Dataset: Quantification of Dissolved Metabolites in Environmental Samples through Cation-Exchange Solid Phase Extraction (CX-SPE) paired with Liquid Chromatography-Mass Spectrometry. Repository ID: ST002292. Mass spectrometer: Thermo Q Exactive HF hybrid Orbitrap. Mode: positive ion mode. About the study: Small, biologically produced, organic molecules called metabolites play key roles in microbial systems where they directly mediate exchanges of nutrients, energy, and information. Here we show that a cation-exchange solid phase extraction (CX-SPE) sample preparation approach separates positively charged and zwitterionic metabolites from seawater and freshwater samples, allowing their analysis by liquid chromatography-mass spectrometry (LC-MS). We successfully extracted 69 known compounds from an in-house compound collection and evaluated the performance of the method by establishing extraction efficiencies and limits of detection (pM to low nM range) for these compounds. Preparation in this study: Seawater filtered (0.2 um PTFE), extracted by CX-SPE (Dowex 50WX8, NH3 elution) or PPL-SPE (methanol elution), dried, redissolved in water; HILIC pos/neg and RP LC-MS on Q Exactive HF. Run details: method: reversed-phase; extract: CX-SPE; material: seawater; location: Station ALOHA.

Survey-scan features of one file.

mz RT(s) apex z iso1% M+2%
288.196 332 2.5e5 1 19 -
161.060 332 1.8e5 - - -
188.563 333 4.1e5 - - -
232.154 333 1.3e5 - - -
190.979 334 3.1e5 - - -
184.003 334 1.2e5 - - -
204.066 334 9.5e4 - - -
353.124 335 9.7e4 - - -
264.067 335 1.2e5 - - -
177.055 335 1.1e5 - - -
195.994 335 1.0e5 - - -
266.064 335 8.8e4 - - -
348.217 335 1.0e5 - - -
214.180 336 3.6e5 1 14 -
177.091 336 3.5e5 1 12 -
308.128 336 2.6e5 1 25 -
248.165 336 1.3e5 1 26 -
159.081 336 9.5e4 - - -
220.097 336 1.9e5 - - -
207.065 336 9.1e4 - - -
213.089 337 1.2e5 - - -
170.063 337 1.1e5 - - -
244.227 338 4.3e5 1 14 -
176.554 338 2.5e5 - - -
188.564 338 3.8e5 - - -
211.079 339 1.8e5 - - -
202.123 340 2.2e5 1 17 -
282.207 340 1.0e5 - - -
230.139 340 1.6e5 1 20 -
209.108 340 1.5e5 - - -
234.113 340 8.3e4 - - -
293.196 340 8.3e4 - - -
105.034 341 8.8e4 - - -
230.154 341 9.8e4 - - -
466.078 342 8.8e4 - - -
162.091 342 5.8e5 1 10 -
324.217 342 1.8e5 1 23 -
190.123 342 1.6e5 - - -
427.064 343 1.0e5 - - -
468.091 343 1.3e5 - - -
